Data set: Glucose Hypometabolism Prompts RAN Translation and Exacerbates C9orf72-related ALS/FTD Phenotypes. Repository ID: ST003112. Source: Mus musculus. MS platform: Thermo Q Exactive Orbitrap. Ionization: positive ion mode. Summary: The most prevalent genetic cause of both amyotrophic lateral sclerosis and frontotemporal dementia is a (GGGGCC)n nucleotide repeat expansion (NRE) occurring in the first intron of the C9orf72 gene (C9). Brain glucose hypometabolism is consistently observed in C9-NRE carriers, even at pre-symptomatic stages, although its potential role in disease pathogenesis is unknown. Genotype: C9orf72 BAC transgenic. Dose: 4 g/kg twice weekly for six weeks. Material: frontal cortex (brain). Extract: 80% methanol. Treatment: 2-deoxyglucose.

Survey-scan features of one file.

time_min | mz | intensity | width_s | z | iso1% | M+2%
0.26 | 163.139 | 3.6e4 | 16 | - | - | -
0.96 | 536.164 | 3.1e5 | 5 | 1 | 47 | 31
0.96 | 391.283 | 2.7e5 | 5 | 1 | 27 | -
0.96 | 213.159 | 1.8e5 | 5 | - | - | -
0.96 | 610.182 | 1.8e5 | 5 | 1 | 53 | 40
0.96 | 133.079 | 3.8e4 | 7 | - | - | -
0.96 | 240.231 | 3.7e4 | 5 | - | - | -
0.96 | 149.023 | 3.7e4 | 8 | - | - | -
1.44 | 170.128 | 4.5e4 | 33 | - | - | -
1.76 | 265.176 | 4.1e4 | 34 | - | - | -
1.83 | 100.112 | 2.0e5 | 32 | 1 | 7 | -
1.85 | 554.174 | 6.1e4 | 9 | 1 | 42 | -
1.85 | 628.192 | 4.3e4 | 11 | 1 | 49 | -
1.87 | 434.311 | 3.2e5 | 21 | 1 | 23 | -
1.87 | 399.248 | 4.2e4 | 12 | - | - | -
1.89 | 929.572 | 7.0e4 | 16 | 2 | 107 | -
1.89 | 539.012 | 5.3e4 | 14 | - | - | -
1.89 | 421.315 | 4.4e4 | 16 | - | - | -
1.89 | 81.327 | 4.0e4 | 7 | - | - | -
1.89 | 73.989 | 3.8e4 | 10 | - | - | -
1.89 | 71.543 | 3.5e4 | 9 | - | - | -
1.91 | 596.376 | 4.9e5 | 12 | 3 | 105 | -
1.91 | 841.520 | 4.3e5 | 13 | 2 | 80 | -
1.91 | 863.533 | 2.6e5 | 14 | 2 | 88 | -
1.91 | 625.726 | 2.6e5 | 12 | 3 | 103 | -
1.91 | 885.547 | 1.7e5 | 13 | 2 | 98 | -
1.91 | 951.585 | 5.2e4 | 10 | 2 | 79 | -
1.91 | 495.816 | 5.1e4 | 10 | - | - | -
1.91 | 670.422 | 4.5e4 | 7 | - | - | -
1.93 | 611.051 | 3.6e5 | 12 | 3 | 91 | -
1.93 | 640.402 | 1.5e5 | 13 | 3 | 110 | -
1.93 | 907.559 | 1.1e5 | 13 | 2 | 101 | -
1.93 | 655.077 | 1.0e5 | 13 | 3 | 87 | -
1.93 | 398.240 | 7.9e4 | 12 | - | - | -
1.93 | 669.752 | 6.7e4 | 10 | 3 | 75 | -
1.93 | 689.906 | 3.7e4 | 8 | - | - | -
1.93 | 711.920 | 3.5e4 | 9 | - | - | -
1.96 | 819.507 | 5.8e5 | 14 | 2 | 82 | -
1.96 | 71.488 | 1.3e5 | 14 | - | - | -
1.96 | 73.934 | 1.0e5 | 14 | - | - | -
1.96 | 449.347 | 8.3e4 | 16 | - | - | -
1.96 | 78.826 | 8.2e4 | 13 | - | - | -
1.96 | 81.271 | 6.4e4 | 12 | - | - | -
1.96 | 73.990 | 6.3e4 | 12 | - | - | -
1.96 | 76.435 | 6.3e4 | 12 | - | - | -
1.96 | 83.717 | 5.7e4 | 12 | - | - | -
1.96 | 78.881 | 5.7e4 | 10 | - | - | -
1.96 | 755.474 | 5.4e4 | 14 | - | - | -
1.96 | 366.283 | 5.2e4 | 12 | - | - | -
1.96 | 71.487 | 5.0e4 | 12 | - | - | -
1.96 | 81.327 | 4.3e4 | 8 | - | - | -
1.96 | 83.773 | 4.3e4 | 6 | - | - | -
1.96 | 86.163 | 4.2e4 | 6 | - | - | -
1.96 | 528.836 | 3.8e4 | 8 | - | - | -
1.96 | 909.064 | 3.8e4 | 8 | - | - | -
1.96 | 645.880 | 3.7e4 | 13 | - | - | -
1.96 | 498.325 | 3.6e4 | 14 | - | - | -
1.96 | 76.378 | 3.5e4 | 10 | - | - | -
1.98 | 343.186 | 1.1e5 | 12 | - | - | -
1.98 | 76.380 | 9.1e4 | 14 | - | - | -
1.98 | 442.335 | 7.6e4 | 14 | - | - | -
1.98 | 71.544 | 7.5e4 | 12 | - | - | -
1.98 | 73.933 | 4.0e4 | 12 | - | - | -
1.98 | 684.763 | 4.0e4 | 9 | - | - | -
2.00 | 467.300 | 3.6e5 | 16 | 2 | 44 | -
2.00 | 219.173 | 2.1e5 | 18 | - | - | -
2.00 | 304.174 | 1.8e5 | 14 | - | - | -
2.00 | 236.200 | 1.8e5 | 17 | 1 | 13 | -
2.00 | 754.973 | 1.7e5 | 14 | - | - | -
2.00 | 434.947 | 1.1e5 | 13 | 3 | 78 | -
2.00 | 316.320 | 6.4e4 | 20 | - | - | -
2.02 | 222.169 | 5.3e5 | 12 | 1 | 15 | -
2.02 | 308.242 | 2.7e5 | 13 | 1 | 18 | -
2.02 | 291.215 | 2.0e5 | 12 | 1 | 14 | -
2.02 | 218.153 | 9.6e4 | 18 | - | - | -
2.02 | 87.044 | 7.5e4 | 10 | - | - | -
2.02 | 84.057 | 6.0e4 | 66 | - | - | -
2.02 | 960.591 | 5.3e4 | 20 | - | - | -
2.02 | 872.539 | 4.7e4 | 20 | - | - | -
2.02 | 623.868 | 4.2e4 | 14 | - | - | -
2.02 | 454.300 | 4.2e4 | 12 | - | - | -
2.02 | 308.205 | 3.5e4 | 10 | - | - | -
2.02 | 293.194 | 3.5e4 | 10 | - | - | -
2.04 | 489.312 | 4.7e5 | 18 | 2 | 53 | -
2.04 | 445.286 | 2.7e5 | 18 | 2 | 45 | -
2.04 | 230.174 | 1.7e5 | 9 | - | - | -
2.04 | 195.137 | 8.8e4 | 14 | - | - | -
2.04 | 367.268 | 6.5e4 | 13 | - | - | -
2.04 | 916.566 | 4.8e4 | 17 | - | - | -
2.04 | 458.623 | 4.6e4 | 7 | - | - | -
2.04 | 322.184 | 4.4e4 | 9 | - | - | -
2.06 | 384.294 | 4.4e5 | 13 | 1 | 20 | -
2.06 | 250.200 | 4.2e5 | 10 | 1 | 12 | -
2.06 | 423.273 | 1.9e5 | 18 | 2 | 40 | -
2.06 | 306.263 | 1.6e5 | 14 | 1 | 22 | -
2.06 | 401.762 | 8.4e4 | 14 | - | - | -
2.06 | 252.180 | 7.0e4 | 12 | - | - | -
2.06 | 310.221 | 5.3e4 | 14 | - | - | -
2.06 | 324.237 | 4.9e4 | 8 | - | - | -
2.06 | 828.513 | 4.6e4 | 20 | - | - | -
2.06 | 258.169 | 4.0e4 | 13 | - | - | -
2.06 | 302.195 | 3.8e4 | 8 | - | - | -
2.09 | 212.143 | 5.9e5 | 13 | 1 | 18 | -
2.09 | 228.195 | 2.7e5 | 22 | - | - | -
2.09 | 271.114 | 2.2e5 | 9 | - | - | -
2.09 | 191.163 | 1.2e5 | 14 | - | - | -
2.09 | 235.153 | 1.1e5 | 12 | - | - | -
2.09 | 183.078 | 8.7e4 | 8 | - | - | -
2.09 | 400.289 | 7.2e4 | 14 | - | - | -
2.09 | 265.200 | 7.1e4 | 12 | - | - | -
2.09 | 784.487 | 6.7e4 | 20 | - | - | -
2.09 | 282.226 | 6.5e4 | 10 | - | - | -
2.09 | 389.249 | 6.4e4 | 13 | - | - | -
2.09 | 244.153 | 5.6e4 | 13 | - | - | -
2.09 | 274.163 | 4.7e4 | 7 | - | - | -
2.09 | 240.231 | 3.9e4 | 18 | - | - | -
2.11 | 331.208 | 2.8e5 | 10 | - | - | -
2.11 | 104.107 | 1.5e5 | 22 | - | - | -
2.11 | 240.180 | 1.3e5 | 12 | - | - | -
2.11 | 379.247 | 1.1e5 | 17 | 2 | 38 | -
2.11 | 187.096 | 6.3e4 | 10 | - | - | -
2.11 | 278.159 | 5.9e4 | 10 | - | - | -
2.11 | 332.295 | 4.7e4 | 18 | - | - | -
2.11 | 202.143 | 4.6e4 | 69 | - | - | -
2.11 | 242.174 | 4.3e4 | 21 | - | - | -
2.11 | 222.184 | 4.0e4 | 20 | - | - | -
2.11 | 332.315 | 3.9e4 | 24 | - | - | -
2.11 | 220.177 | 3.6e4 | 17 | - | - | -
2.13 | 236.148 | 5.9e5 | 9 | 1 | 9 | -
2.13 | 207.158 | 3.8e5 | 10 | - | - | -
2.13 | 219.122 | 3.5e5 | 9 | 1 | 11 | -
2.13 | 224.185 | 2.3e5 | 9 | - | - | -
2.13 | 280.114 | 2.2e5 | 9 | - | - | -
2.13 | 455.187 | 1.6e5 | 8 | - | - | -
2.13 | 401.260 | 1.5e5 | 20 | - | - | -
2.13 | 241.104 | 1.2e5 | 8 | - | - | -
2.13 | 214.179 | 1.2e5 | 20 | - | - | -
2.13 | 255.062 | 1.2e5 | 10 | - | - | -
2.13 | 302.143 | 4.3e4 | 7 | - | - | -
2.13 | 254.174 | 3.7e4 | 18 | - | - | -
2.15 | 113.059 | 2.2e5 | 9 | - | - | -
2.15 | 173.080 | 1.9e5 | 12 | - | - | -
2.15 | 272.133 | 1.2e5 | 9 | - | - | -
2.15 | 696.435 | 1.2e5 | 18 | 1 | 37 | -
2.15 | 740.461 | 7.8e4 | 16 | 1 | 44 | -
2.15 | 200.164 | 6.7e4 | 44 | - | - | -
2.15 | 155.070 | 6.4e4 | 13 | - | - | -
2.15 | 302.268 | 5.4e4 | 22 | - | - | -
2.15 | 238.098 | 5.1e4 | 11 | - | - | -
2.15 | 328.195 | 5.1e4 | 8 | - | - | -
2.15 | 83.058 | 4.1e4 | 62 | - | - | -
2.17 | 608.383 | 2.3e5 | 13 | 1 | 28 | -
2.17 | 652.409 | 1.6e5 | 14 | 1 | 35 | -
2.17 | 208.169 | 7.8e4 | 17 | - | - | -
2.17 | 185.114 | 7.0e4 | 5 | - | - | -
2.17 | 256.138 | 6.7e4 | 8 | - | - | -
2.17 | 258.154 | 6.6e4 | 14 | - | - | -
2.17 | 150.127 | 5.5e4 | 16 | - | - | -
2.17 | 263.073 | 5.2e4 | 7 | - | - | -
2.17 | 309.237 | 4.8e4 | 8 | - | - | -
2.17 | 372.221 | 4.5e4 | 8 | - | - | -
2.17 | 209.153 | 4.1e4 | 25 | - | - | -
2.17 | 169.085 | 3.9e4 | 17 | - | - | -
2.17 | 271.150 | 3.8e4 | 16 | - | - | -
2.17 | 264.179 | 3.6e4 | 12 | - | - | -
2.19 | 242.122 | 1.6e5 | 8 | - | - | -
2.19 | 211.132 | 7.0e4 | 14 | - | - | -
2.19 | 284.169 | 6.1e4 | 7 | - | - | -
2.19 | 210.148 | 6.1e4 | 25 | - | - | -
2.19 | 246.169 | 5.8e4 | 16 | - | - | -
2.19 | 301.124 | 5.8e4 | 7 | - | - | -
2.19 | 314.216 | 4.4e4 | 5 | - | - | -
2.19 | 227.163 | 4.3e4 | 18 | - | - | -
2.19 | 290.159 | 3.9e4 | 12 | - | - | -
2.19 | 211.117 | 3.7e4 | 5 | - | - | -
2.22 | 325.221 | 3.9e5 | 12 | 1 | 19 | -
2.22 | 564.357 | 3.6e5 | 14 | 1 | 29 | -
2.22 | 342.247 | 3.0e5 | 11 | 1 | 15 | -
2.22 | 191.127 | 1.8e5 | 9 | - | - | -
2.22 | 296.169 | 1.6e5 | 9 | - | - | -
2.22 | 261.132 | 1.3e5 | 9 | - | - | -
2.22 | 228.143 | 9.8e4 | 7 | - | - | -
2.22 | 196.169 | 6.5e4 | 18 | - | - | -
2.22 | 279.143 | 5.8e4 | 7 | - | - | -
2.22 | 115.075 | 5.4e4 | 18 | - | - | -
2.22 | 229.143 | 4.7e4 | 13 | - | - | -
2.22 | 173.164 | 4.5e4 | 9 | - | - | -
2.22 | 228.159 | 4.1e4 | 33 | - | - | -
2.22 | 220.132 | 4.0e4 | 23 | - | - | -
2.22 | 212.200 | 3.8e4 | 62 | - | - | -
2.22 | 155.106 | 3.6e4 | 12 | - | - | -
2.24 | 520.331 | 5.6e5 | 13 | 1 | 28 | 5
2.24 | 299.161 | 3.6e5 | 9 | 1 | 14 | -
2.24 | 347.203 | 2.6e5 | 11 | 1 | 14 | -
2.24 | 208.154 | 1.7e5 | 9 | - | - | -
2.24 | 304.283 | 1.0e5 | 17 | - | - | -
2.24 | 240.143 | 9.6e4 | 7 | - | - | -
2.24 | 270.190 | 8.5e4 | 8 | - | - | -
2.24 | 194.153 | 8.2e4 | 18 | - | - | -
2.24 | 233.099 | 6.1e4 | 7 | - | - | -
2.24 | 441.200 | 6.0e4 | 15 | - | - | -
2.24 | 240.195 | 5.2e4 | 18 | - | - | -
2.24 | 190.122 | 5.0e4 | 18 | - | - | -
2.24 | 206.153 | 4.8e4 | 21 | - | - | -
2.24 | 224.164 | 3.9e4 | 28 | - | - | -
2.26 | 181.169 | 2.4e5 | 13 | - | - | -
2.26 | 217.154 | 1.2e5 | 11 | - | - | -
2.26 | 216.195 | 7.6e4 | 14 | - | - | -
2.26 | 191.142 | 7.1e4 | 15 | - | - | -
2.26 | 179.127 | 6.9e4 | 11 | - | - | -
2.26 | 198.185 | 6.5e4 | 66 | - | - | -
2.26 | 237.169 | 5.2e4 | 14 | - | - | -
2.26 | 183.101 | 4.8e4 | 15 | - | - | -
2.26 | 222.148 | 4.3e4 | 33 | - | - | -
2.28 | 146.117 | 3.9e5 | 9 | - | - | -
2.28 | 180.101 | 2.8e5 | 11 | - | - | -
2.28 | 209.138 | 1.3e5 | 9 | - | - | -
2.28 | 172.133 | 1.3e5 | 36 | - | - | -
2.28 | 180.138 | 9.7e4 | 20 | - | - | -
2.28 | 236.164 | 7.6e4 | 15 | - | - | -
2.28 | 149.117 | 7.0e4 | 13 | - | - | -
2.28 | 170.153 | 5.5e4 | 21 | - | - | -
2.28 | 206.138 | 5.3e4 | 13 | - | - | -
2.28 | 268.174 | 4.2e4 | 11 | - | - | -
2.28 | 206.117 | 3.9e4 | 29 | - | - | -
2.28 | 192.101 | 3.7e4 | 17 | - | - | -
2.28 | 207.149 | 3.6e4 | 16 | - | - | -
2.30 | 226.164 | 1.3e5 | 8 | - | - | -
2.30 | 195.185 | 1.1e5 | 19 | - | - | -
2.30 | 168.138 | 8.5e4 | 32 | - | - | -
2.30 | 225.195 | 5.1e4 | 35 | - | - | -
2.30 | 218.138 | 4.2e4 | 8 | - | - | -
2.30 | 179.091 | 3.9e4 | 11 | - | - | -
2.30 | 224.148 | 3.7e4 | 9 | - | - | -
2.33 | 215.125 | 6.1e5 | 9 | 1 | 11 | -
2.33 | 122.096 | 5.0e5 | 15 | 1 | 8 | -
2.33 | 117.091 | 1.3e5 | 11 | - | - | -
2.33 | 175.132 | 1.2e5 | 18 | - | - | -
2.33 | 167.154 | 9.7e4 | 17 | - | - | -
2.33 | 246.152 | 7.8e4 | 11 | - | - | -
2.33 | 226.179 | 7.6e4 | 16 | - | - | -
2.33 | 196.117 | 6.6e4 | 8 | - | - | -
2.33 | 208.133 | 4.6e4 | 26 | - | - | -
2.33 | 204.138 | 4.4e4 | 22 | - | - | -
2.33 | 218.117 | 4.2e4 | 13 | - | - | -
2.35 | 164.073 | 2.1e5 | 8 | - | - | -
2.35 | 371.226 | 7.7e4 | 13 | - | - | -
2.35 | 182.117 | 6.6e4 | 32 | - | - | -
2.35 | 196.133 | 6.4e4 | 25 | - | - | -
2.35 | 194.084 | 5.7e4 | 11 | - | - | -
2.35 | 223.153 | 5.6e4 | 17 | - | - | -
2.35 | 393.208 | 4.7e4 | 9 | - | - | -
2.35 | 229.154 | 4.4e4 | 15 | - | - | -
2.35 | 335.162 | 4.1e4 | 9 | - | - | -
2.37 | 182.153 | 3.4e5 | 16 | 1 | 12 | -
2.37 | 135.101 | 7.0e4 | 13 | - | - | -
2.37 | 176.106 | 6.0e4 | 16 | - | - | -
2.37 | 193.133 | 4.8e4 | 25 | - | - | -
2.37 | 171.076 | 3.6e4 | 103 | - | - | -
2.39 | 203.138 | 1.4e5 | 12 | - | - | -
2.39 | 284.206 | 1.2e5 | 11 | - | - | -
2.39 | 212.164 | 9.8e4 | 19 | - | - | -
2.39 | 182.138 | 7.5e4 | 8 | - | - | -
2.39 | 167.117 | 5.1e4 | 75 | - | - | -
2.39 | 388.233 | 5.0e4 | 9 | - | - | -
2.39 | 506.316 | 4.1e4 | 9 | - | - | -
2.39 | 195.149 | 3.6e4 | 48 | - | - | -
2.42 | 156.138 | 2.7e5 | 17 | 1 | 11 | -
2.42 | 327.200 | 2.6e5 | 11 | 1 | 14 | -
2.42 | 267.179 | 1.7e5 | 11 | - | - | -
2.42 | 289.161 | 1.1e5 | 8 | - | - | -
2.42 | 153.138 | 9.2e4 | 24 | - | - | -
2.42 | 187.122 | 7.4e4 | 20 | - | - | -
2.42 | 349.182 | 6.9e4 | 9 | - | - | -
2.42 | 153.102 | 6.8e4 | 35 | - | - | -
2.42 | 514.321 | 4.1e4 | 13 | - | - | -
2.42 | 558.347 | 3.7e4 | 9 | - | - | -
2.44 | 166.122 | 1.4e5 | 23 | - | - | -
2.44 | 212.019 | 8.6e4 | 9 | - | - | -
2.44 | 219.112 | 7.1e4 | 15 | - | - | -
2.44 | 370.223 | 4.2e4 | 7 | - | - | -
2.44 | 344.208 | 4.0e4 | 11 | - | - | -
2.44 | 215.138 | 3.9e4 | 40 | - | - | -
2.46 | 178.122 | 6.4e4 | 33 | - | - | -
2.46 | 462.289 | 6.2e4 | 12 | - | - | -
2.46 | 233.149 | 5.6e4 | 13 | - | - | -
2.46 | 173.107 | 3.6e4 | 13 | - | - | -
2.48 | 305.156 | 1.3e5 | 9 | - | - | -
2.48 | 326.197 | 8.9e4 | 11 | - | - | -
2.48 | 162.091 | 8.3e4 | 15 | - | - | -
2.48 | 211.180 | 5.4e4 | 23 | - | - | -
2.48 | 470.294 | 5.0e4 | 13 | - | - | -
2.48 | 321.147 | 4.6e4 | 11 | - | - | -
2.48 | 271.059 | 4.5e4 | 11 | - | - | -
2.50 | 211.143 | 1.4e5 | 17 | - | - | -
2.50 | 418.263 | 6.2e4 | 15 | - | - | -
2.50 | 189.123 | 5.6e4 | 9 | - | - | -
2.50 | 224.037 | 3.7e4 | 8 | - | - | -
2.53 | 139.123 | 1.5e5 | 20 | - | - | -
2.53 | 196.096 | 1.3e5 | 9 | - | - | -
2.53 | 151.111 | 8.8e4 | 11 | - | - | -
2.53 | 370.257 | 4.8e4 | 13 | - | - | -
2.53 | 199.143 | 4.6e4 | 39 | - | - | -
2.53 | 233.125 | 4.2e4 | 11 | - | - | -
2.55 | 186.112 | 2.5e5 | 12 | 1 | 11 | 17
2.55 | 152.106 | 2.1e5 | 23 | 1 | 10 | -
2.55 | 126.091 | 8.1e4 | 51 | - | - | -
2.55 | 200.237 | 7.8e4 | 19 | - | - | -
2.55 | 174.091 | 5.1e4 | 21 | - | - | -
2.55 | 209.201 | 4.1e4 | 17 | - | - | -
2.55 | 179.117 | 3.5e4 | 35 | - | - | -
2.57 | 261.130 | 3.0e5 | 8 | 1 | 9 | -
2.57 | 154.122 | 1.3e5 | 29 | - | - | -
2.57 | 198.148 | 1.0e5 | 27 | - | - | -
2.57 | 374.237 | 5.9e4 | 12 | - | - | -
2.57 | 192.105 | 5.4e4 | 9 | - | - | -
2.57 | 426.268 | 5.3e4 | 12 | - | - | -
2.57 | 300.182 | 5.1e4 | 12 | - | - | -
2.57 | 580.294 | 4.1e4 | 12 | - | - | -
2.57 | 285.075 | 4.1e4 | 9 | - | - | -
2.57 | 277.104 | 4.0e4 | 5 | - | - | -
2.57 | 238.164 | 3.6e4 | 16 | - | - | -
2.59 | 184.169 | 8.5e4 | 56 | - | - | -
2.59 | 184.133 | 7.2e4 | 41 | - | - | -
2.59 | 272.130 | 6.6e4 | 11 | - | - | -
2.62 | 164.107 | 7.4e4 | 17 | - | - | -
2.64 | 536.268 | 5.0e4 | 13 | - | - | -
2.66 | 100.075 | 2.8e5 | 32 | - | - | -
2.66 | 219.083 | 1.7e5 | 8 | - | - | -
2.66 | 134.071 | 9.0e4 | 12 | - | - | -
2.68 | 255.064 | 1.8e5 | 12 | 1 | 15 | -
2.68 | 156.101 | 9.1e4 | 39 | - | - | -
2.68 | 144.047 | 6.8e4 | 9 | - | - | -
2.68 | 331.203 | 6.7e4 | 12 | - | - | -
2.68 | 382.242 | 3.7e4 | 11 | - | - | -
2.68 | 210.184 | 3.5e4 | 57 | - | - | -
2.71 | 181.028 | 5.1e5 | 53 | - | - | -
2.71 | 292.262 | 1.4e5 | 31 | 1 | 25 | -
2.71 | 218.211 | 1.4e5 | 16 | - | - | -
2.71 | 106.065 | 1.1e5 | 12 | - | - | -
2.71 | 166.086 | 1.0e5 | 30 | - | - | -
2.71 | 137.107 | 8.2e4 | 33 | - | - | -
2.71 | 256.155 | 5.9e4 | 7 | - | - | -
2.71 | 177.112 | 5.2e4 | 11 | - | - | -
2.71 | 170.063 | 3.7e4 | 7 | - | - | -
2.73 | 178.089 | 2.1e5 | 4 | 1 | 14 | -
2.73 | 133.085 | 7.8e4 | 9 | - | - | -
2.73 | 123.091 | 7.2e4 | 23 | - | - | -
2.73 | 185.128 | 6.1e4 | 25 | - | - | -
2.73 | 233.078 | 5.4e4 | 8 | - | - | -
2.73 | 186.221 | 5.2e4 | 23 | - | - | -
2.73 | 253.174 | 4.6e4 | 7 | - | - | -
2.75 | 204.105 | 9.6e4 | 9 | - | - | -
2.75 | 492.242 | 6.2e4 | 12 | - | - | -
2.75 | 313.153 | 3.8e4 | 11 | - | - | -
2.75 | 531.308 | 3.7e4 | 24 | - | - | -
2.77 | 178.089 | 3.6e5 | 7 | 1 | 8 | -
2.77 | 183.112 | 1.3e5 | 13 | - | - | -
2.77 | 187.107 | 5.1e4 | 31 | - | - | -
2.77 | 150.091 | 4.7e4 | 47 | - | - | -
2.77 | 236.142 | 4.6e4 | 7 | - | - | -
2.80 | 125.107 | 5.5e5 | 13 | 1 | 8 | -
2.80 | 172.096 | 3.2e5 | 11 | - | - | -
2.80 | 128.107 | 2.3e5 | 29 | 1 | 8 | -
2.80 | 170.117 | 9.1e4 | 43 | - | - | -
2.80 | 130.122 | 6.6e4 | 19 | - | - | -
2.80 | 266.174 | 6.1e4 | 20 | - | - | -
2.80 | 149.074 | 5.6e4 | 13 | - | - | -
2.82 | 133.076 | 2.3e5 | 9 | - | - | -
2.82 | 183.149 | 1.4e5 | 16 | - | - | -
2.82 | 129.102 | 6.6e4 | 24 | - | - | -
2.82 | 182.092 | 5.7e4 | 13 | - | - | -
2.82 | 246.205 | 5.7e4 | 23 | - | - | -
2.82 | 157.097 | 4.9e4 | 160 | - | - | -
2.82 | 211.126 | 4.8e4 | 9 | - | - | -
2.84 | 139.086 | 1.3e5 | 15 | - | - | -
2.84 | 169.075 | 1.0e5 | 12 | - | - | -
2.84 | 279.136 | 9.3e4 | 13 | - | - | -
2.84 | 448.216 | 6.2e4 | 9 | - | - | -
2.84 | 186.148 | 5.1e4 | 51 | - | - | -
2.84 | 175.107 | 5.0e4 | 12 | - | - | -
2.84 | 182.081 | 3.8e4 | 21 | - | - | -
2.84 | 314.231 | 3.6e4 | 15 | - | - | -
2.86 | 146.060 | 1.9e5 | 8 | - | - | -
2.86 | 228.137 | 1.2e5 | 13 | - | - | -
2.86 | 227.175 | 8.7e4 | 12 | - | - | -
2.86 | 296.134 | 5.0e4 | 13 | - | - | -
2.86 | 109.076 | 3.5e4 | 63 | - | - | -
2.89 | 110.060 | 1.5e5 | 13 | - | - | -
2.89 | 173.128 | 6.7e4 | 11 | - | - | -
2.89 | 154.086 | 5.0e4 | 101 | - | - | -
2.89 | 316.196 | 3.8e4 | 9 | - | - | -
2.91 | 279.169 | 2.5e5 | 9 | 1 | 15 | -
2.91 | 134.081 | 1.8e5 | 12 | - | - | -
2.91 | 183.076 | 1.5e5 | 9 | - | - | -
2.91 | 172.205 | 1.0e5 | 15 | - | - | -
2.91 | 305.151 | 9.7e4 | 7 | - | - | -
2.91 | 356.190 | 7.6e4 | 7 | - | - | -
2.91 | 376.188 | 6.2e4 | 8 | - | - | -
2.91 | 278.247 | 5.0e4 | 25 | - | - | -
